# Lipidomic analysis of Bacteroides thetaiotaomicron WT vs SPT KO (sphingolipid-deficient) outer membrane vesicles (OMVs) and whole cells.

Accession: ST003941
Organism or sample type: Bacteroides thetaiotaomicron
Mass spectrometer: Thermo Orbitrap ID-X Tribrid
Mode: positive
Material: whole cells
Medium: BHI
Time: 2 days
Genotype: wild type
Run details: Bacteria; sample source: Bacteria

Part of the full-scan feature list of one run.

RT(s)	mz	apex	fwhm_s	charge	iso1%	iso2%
284	282.316	5.9e5	4	1	19	-
284	319.284	4.2e5	2	1	19	-
284	380.337	4.1e5	6	-	-	-
284	322.308	4.0e5	3	1	19	-
285	280.263	2.0e6	2	1	18	2
289	408.332	1.1e6	2	1	22	3
289	452.358	7.4e6	3	1	25	4
289	496.384	6.6e6	3	1	27	4
289	358.368	6.2e6	2	1	25	2
289	540.411	4.6e6	2	1	30	5
289	584.437	3.2e6	3	1	34	6
289	628.463	2.1e6	3	1	34	7
289	672.490	1.3e6	3	1	33	8
290	716.516	6.3e5	3	1	45	9
293	454.293	1.9e6	2	1	21	3
294	280.263	3.8e5	3	1	18	-
294	302.245	3.8e5	3	1	18	-
297	420.332	5.2e5	2	1	24	-
297	339.251	5.1e5	2	1	20	-
297	702.537	5.1e5	3	1	38	9
298	658.510	7.0e5	3	1	41	9
298	614.484	1.0e6	3	1	33	7
299	526.431	2.2e6	3	1	28	5
299	570.458	1.4e6	3	1	33	6
299	438.379	4.4e6	3	1	24	3
299	482.405	4.1e6	3	1	28	4
299	394.353	1.5e6	3	1	20	2
299	377.326	8.8e5	3	1	21	-
300	294.279	9.5e5	2	1	18	2
301	510.355	6.3e5	2	1	24	5
302	322.272	4.4e5	3	1	19	-
302	300.290	4.3e5	3	1	20	-
305	256.264	1.2e6	2	1	16	-
306	422.348	8.1e5	3	1	20	4
307	466.374	7.7e6	2	1	26	4
307	510.400	5.4e6	3	1	29	4
307	686.505	6.0e5	3	1	37	11
307	554.426	2.9e6	2	1	31	5
307	598.453	1.8e6	3	1	33	7
307	642.479	1.1e6	3	1	34	7
309	510.355	1.3e7	2	1	28	5
309	532.337	1.4e6	2	1	24	4
313	329.194	5.0e5	12	1	14	8
315	654.332	4.3e6	3	1	37	7
315	637.306	2.7e6	3	1	34	7
315	659.288	2.3e6	3	1	35	8
315	695.359	5.6e5	2	1	38	9
315	353.266	1.4e6	3	1	20	2
316	628.500	4.4e5	3	1	36	8
316	584.473	6.1e5	3	1	36	7
317	282.279	1.3e6	3	1	20	2
317	540.447	1.1e6	3	1	30	5
317	452.395	2.2e6	3	1	25	3
317	496.421	2.1e6	3	1	29	4
317	304.261	7.3e5	3	1	19	2
318	408.369	7.1e5	3	1	24	2
333	250.178	9.1e5	3	1	14	-
333	242.211	7.7e5	3	1	14	-
333	266.173	6.1e5	3	1	14	-
333	406.293	5.6e5	3	1	24	-
333	243.195	5.3e5	3	1	15	-
333	408.309	5.1e6	3	1	25	3
333	228.196	2.7e6	3	1	15	1
333	793.628	1.7e6	2	1	46	13
333	362.303	7.4e5	3	1	20	-
333	771.646	7.3e5	2	1	44	11
333	424.283	5.8e5	3	1	22	8
333	444.380	5.6e5	2	1	23	3
339	533.350	5.6e5	2	1	34	5
339	497.279	7.1e5	3	1	29	5
340	475.297	6.9e6	3	1	30	4
340	492.324	1.9e6	3	1	31	4
340	419.235	5.5e5	3	1	26	2
341	250.178	8.5e5	2	-	-	-
342	408.309	3.0e6	3	1	24	3
342	244.191	7.2e5	3	1	13	-
342	266.173	6.6e5	3	1	15	-
342	444.380	4.7e5	3	1	26	5
342	228.196	2.3e6	3	1	16	1
342	793.628	2.0e6	2	1	49	13
342	771.646	9.0e5	2	1	49	15
342	362.303	8.0e5	3	1	18	3
342	242.211	5.3e5	3	1	14	-
342	243.196	4.4e5	3	1	13	22
342	424.283	4.3e5	3	1	22	6
354	310.310	7.4e5	3	1	20	-
354	332.292	4.5e5	3	1	20	-
354	381.298	2.7e6	3	1	23	3
366	413.266	2.0e6	3	1	26	3
366	391.285	8.1e5	3	1	25	3
367	399.230	4.7e5	3	1	26	3
372	664.455	3.8e5	9	1	33	10
376	695.534	4.7e5	7	1	43	11
381	802.491	4.2e5	3	1	43	11
385	312.326	8.3e5	3	1	22	-
388	678.471	8.7e5	4	1	39	8
389	709.549	4.6e5	3	1	43	9
392	546.488	8.5e5	3	1	35	7
393	338.342	2.6e7	3	1	25	2
393	360.324	1.2e7	3	1	24	2
